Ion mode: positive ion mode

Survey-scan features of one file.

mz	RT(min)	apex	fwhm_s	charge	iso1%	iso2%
250.605	2.80	1.1e4	2	-	-	-
341.501	2.80	8.7e3	2	-	-	-
447.599	2.80	8.7e3	2	3	77	-
609.817	2.80	8.4e3	2	2	63	-
400.882	2.80	5.7e3	2	-	-	-
542.245	2.80	4.8e3	2	-	-	-
366.824	2.81	1.0e4	2	-	-	-
549.730	2.81	8.4e3	2	2	55	-
422.736	2.81	5.0e3	2	-	-	-
406.678	2.81	3.8e4	2	2	35	-
363.168	2.81	7.1e3	2	2	52	-
256.119	2.81	5.5e3	2	-	-	-
774.398	2.82	3.8e4	2	1	25	8
433.981	2.82	3.5e4	2	2	52	-
429.730	2.82	1.7e4	2	-	-	-
429.481	2.82	1.7e4	2	2	51	-
443.470	2.82	1.2e4	2	2	50	-
866.955	2.82	1.1e4	2	2	95	-
443.719	2.82	1.1e4	2	-	-	-
398.697	2.82	1.1e4	2	2	49	-
387.705	2.82	1.0e4	2	2	38	-
772.425	2.82	8.5e3	3	1	35	-
352.185	2.82	7.7e3	2	2	31	-
271.454	2.82	7.2e3	3	-	-	-
195.112	2.82	6.1e3	2	-	-	-
620.785	2.82	5.1e3	2	-	-	-
719.293	2.82	1.6e4	2	-	-	-
469.258	2.82	1.5e4	2	1	18	-
439.166	2.82	1.2e4	3	-	-	-
590.960	2.82	1.1e4	2	3	92	-
586.295	2.82	8.2e3	2	-	-	-
585.629	2.82	6.9e3	2	3	89	-
593.316	2.82	5.7e3	3	2	53	-
405.688	2.82	5.4e3	3	-	-	-
434.232	2.83	2.8e4	2	2	27	-
521.779	2.83	1.4e4	2	-	-	-
561.326	2.83	1.4e4	2	1	32	-
255.942	2.83	1.0e4	3	-	-	-
300.141	2.83	6.2e3	2	-	-	-
405.188	2.83	5.0e3	2	-	-	-
